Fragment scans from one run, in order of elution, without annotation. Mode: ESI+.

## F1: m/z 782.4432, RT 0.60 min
80.9473 23
82.9444 7
138.9055 4
140.9036 3
196.8642 24
198.8613 28
200.8577 5
254.8227 56
256.8197 100
258.8167 36
260.8144 4
282.8346 3
312.7807 11
314.7776 33
316.7744 18
370.7395 9
372.7363 28
374.7325 23
376.7309 3
430.6935 11
432.6913 13
434.6909 3

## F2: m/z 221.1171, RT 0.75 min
132.0346 2
133.1007 3
137.0592 4
147.1163 3
151.0750 3
161.0953 6
161.1322 3
163.0750 2
165.0539 30
165.0905 2
175.0745 3
175.1113 9
177.0913 2
179.0697 2
179.1060 24
193.0854 5
193.1216 3
203.0698 5
203.1056 14
203.1426 3
216.0008 4
221.1143 100

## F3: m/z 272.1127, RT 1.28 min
170.0807 3
172.0963 10
176.0703 6
178.0856 17
180.1014 8
192.1015 4
194.0808 7
198.1127 4
204.0645 6
206.0806 6
208.0962 19
210.1116 5
212.1269 3
213.1229 3
218.0811 3
222.0755 5
224.0912 6
226.1065 31
236.0912 21
254.1013 18
254.1369 4
272.1097 100

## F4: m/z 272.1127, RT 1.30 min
166.0856 3
168.0650 3
172.0964 8
176.0701 6
178.0858 19
180.1013 9
192.1020 4
194.0805 7
198.1122 5
204.0648 6
206.0806 5
208.0961 18
210.1115 4
212.0916 4
218.0812 4
222.0756 6
224.0913 7
226.1069 32
236.0910 20
254.1013 21
254.1358 4
272.1098 100

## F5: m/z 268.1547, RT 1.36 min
208.1338 1
222.0733 1
222.1127 1
232.0595 1
232.0956 1
240.0861 1
250.0325 1
250.0694 3
250.1062 8
250.1409 1
268.1536 100

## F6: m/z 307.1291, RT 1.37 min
148.0771 1
185.1365 1
218.0810 1
245.1272 2
247.1088 1
248.9431 1
261.0888 2
261.1255 2
262.1094 1
263.1385 2
263.1847 1
271.0725 1
271.1083 1
279.0981 1
279.1352 2
289.0832 4
289.1194 13
289.1551 1
290.0687 1
290.1044 1
307.1302 100

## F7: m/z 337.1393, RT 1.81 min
247.1079 1
273.0874 1
273.1237 1
274.1079 1
275.1036 1
275.1392 2
277.0823 1
277.1182 2
291.0999 3
291.1311 3
292.0837 1
292.1202 1
293.1480 2
301.0819 1
301.1188 2
302.1024 1
305.1122 2
309.1089 1
319.0934 6
319.1293 19
320.1147 3
337.1402 100

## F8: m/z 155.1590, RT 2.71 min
91.0538 15
92.0601 25
93.0662 1
95.0486 1
109.0644 1
121.0977 69
155.1587 100

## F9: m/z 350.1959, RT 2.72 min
304.1137 1
332.1099 1
332.1485 1
332.1835 2
333.1055 1
333.1423 1
350.1933 100

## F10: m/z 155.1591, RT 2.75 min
91.0538 16
92.0600 28
93.0663 1
121.0976 73
155.1586 100

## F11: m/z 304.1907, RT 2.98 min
217.1075 1
243.0883 1
244.0948 1
258.0724 1
258.1097 1
276.1205 1
286.1049 1
286.1430 1
287.1383 5
304.1907 100

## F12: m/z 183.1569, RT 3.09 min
155.0849 2
165.0911 1
165.1459 100
183.1568 8

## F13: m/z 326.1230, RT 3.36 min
206.0801 11
212.1272 9
220.0958 7
232.0972 6
234.1121 6
236.1275 6
248.0910 32
248.1261 6
262.1059 15
264.1218 7
266.1013 100
266.1378 7
276.0853 14
276.1235 8
280.1165 21
280.1554 8
290.1004 23
290.1379 7
294.0952 13
308.1108 56
308.1478 26
308.1841 12

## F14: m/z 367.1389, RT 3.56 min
112.0751 5
166.0854 4
243.1003 5
261.1109 5
279.1342 4
285.1120 7
289.1133 5
292.0706 6
303.1259 8
307.1269 8
308.1834 9
317.1169 10
321.1476 15
331.1236 9
335.1226 25
335.1595 9
349.1363 44
349.1758 18
349.2191 4
350.1219 6
350.1571 4
367.1396 100

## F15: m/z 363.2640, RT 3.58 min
319.2002 1
346.1286 1
363.2632 100

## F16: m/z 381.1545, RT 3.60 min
215.1056 17
271.0957 17
271.1328 18
275.0918 16
299.1268 23
303.1273 21
317.1050 18
317.1389 27
319.1166 16
321.1418 28
331.1278 23
335.1136 29
335.1656 34
336.1419 17
345.1370 34
349.0974 16
349.1376 54
363.1055 42
363.1574 100
363.1917 22
363.2307 16
364.1360 20

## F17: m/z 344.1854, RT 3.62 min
58.0648 1
60.0804 1
87.0436 1
148.1116 21
149.1147 2
158.0721 10
159.0802 4
160.0881 2
200.9727 2
204.0776 6
205.0809 1
216.9676 1
238.9882 3
243.1007 1
266.9833 1
284.9937 14
285.9709 1
285.9974 2
299.1317 1
312.1986 1
327.1305 1
344.1847 100

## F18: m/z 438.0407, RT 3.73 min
87.0310 6
152.0701 10
166.0978 6
178.0859 6
191.1061 10
192.1010 15
211.0830 10
213.9356 8
238.1065 45
246.1114 8
248.1273 8
251.1149 7
252.1225 58
264.1216 8
265.1299 21
266.1379 100
267.1410 7
293.1250 11
296.1118 34
310.1274 15
311.1353 76
438.0398 38

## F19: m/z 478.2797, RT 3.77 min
95.0489 2
112.0753 2
114.0907 11
124.0752 4
138.0907 10
140.1063 3
166.1217 3
208.1320 3
219.1001 4
226.1423 3
237.1109 16
269.1534 2
303.1586 3
311.1635 2
321.1695 2
329.1744 4
347.1845 3
442.2575 6
460.1517 2
460.2677 39
461.2734 3
478.2815 100

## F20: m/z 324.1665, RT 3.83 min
124.0751 4
165.0780 4
246.1121 5
260.1274 5
263.9873 14
264.1214 7
274.1057 3
278.1010 4
278.1371 8
282.1546 4
288.0874 4
288.1241 5
291.9821 98
292.0789 4
292.1160 8
292.1883 4
306.0973 13
306.1338 21
306.1699 7
306.2062 14
306.2423 7
324.1681 100

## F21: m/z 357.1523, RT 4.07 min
175.0859 52
208.1187 91
209.1209 59
225.0902 25
225.1255 24
227.1053 26
237.1256 26
265.1218 30
267.1365 33
269.1150 41
283.1322 53
297.1143 45
297.1474 37
311.1265 100
311.1628 66
325.1106 25
325.2103 30
329.1054 26
329.1399 51
339.0942 30
339.1281 72
339.1643 70

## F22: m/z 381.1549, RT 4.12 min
215.1049 21
229.1210 21
257.1155 28
271.1320 21
275.1245 21
285.1131 19
289.1160 18
289.1445 18
299.1287 28
303.1264 31
307.1274 19
317.1398 46
321.1400 40
331.1320 23
335.1106 23
335.1565 43
336.1470 22
345.1351 35
348.1790 21
349.1394 59
349.1807 35
363.1499 100

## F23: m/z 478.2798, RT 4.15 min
95.0488 4
104.1066 6
109.0642 4
114.0908 14
124.0750 4
138.0908 18
184.0726 13
219.1007 6
237.1110 24
287.1631 3
311.1632 4
329.1726 3
347.1842 3
400.1375 4
414.1544 5
442.1839 5
442.2554 5
446.1457 4
460.1483 10
460.1952 9
460.2687 49
478.2847 100

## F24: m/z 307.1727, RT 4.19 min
85.0836 1
105.0331 1
153.1099 1
185.1361 100
186.1394 8
275.1465 1
307.1726 72

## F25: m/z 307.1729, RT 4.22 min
85.0835 1
105.0331 1
153.1098 2
185.1360 100
186.1393 8
275.1464 1
307.1725 80

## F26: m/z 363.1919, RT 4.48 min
317.1379 1
331.1358 1
331.1603 1
345.1400 1
345.1760 1
363.1909 100

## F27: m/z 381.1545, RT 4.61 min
80.8921 31
86.8864 34
152.0239 31
191.1182 35
215.1068 33
241.9915 38
254.1110 35
259.1894 37
299.6781 37
331.1283 40
363.1521 69
363.2298 100

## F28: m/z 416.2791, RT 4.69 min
137.1192 3
138.1268 6
146.8919 2
153.9102 2
177.1501 5
178.1578 5
188.1431 3
190.1585 21
204.1734 2
218.1899 4
221.2121 2
246.2219 3
258.2498 2
259.1317 4
274.2157 44
307.0047 2
354.2790 4
370.2724 5
372.2857 3
380.2581 11
384.2124 5
398.2677 100

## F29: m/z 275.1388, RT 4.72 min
93.0696 2
108.0805 3
110.0598 2
136.0754 28
140.0701 1
152.0704 13
166.0860 1
173.0959 1
187.1112 2
201.0898 1
201.1271 1
215.1058 2
229.0830 1
229.1207 3
229.1567 1
230.1169 2
247.1455 7
257.0918 1
257.1275 3
257.1547 1
258.1119 5
275.1399 100

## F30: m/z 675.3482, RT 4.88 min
66.9277 5
74.0653 1
75.0379 5
172.9330 1
176.1063 87
177.1097 30
178.1167 3
206.1163 7
207.1212 3
216.1020 2
234.1120 9
235.1159 3
294.1480 1
316.2027 3
445.1043 1
465.4400 1
473.1070 1
512.7420 1
601.3459 28
602.3486 91
603.3502 19
675.3453 100

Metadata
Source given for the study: environmental samples
MS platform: LTQ Orbitrap Elite
Run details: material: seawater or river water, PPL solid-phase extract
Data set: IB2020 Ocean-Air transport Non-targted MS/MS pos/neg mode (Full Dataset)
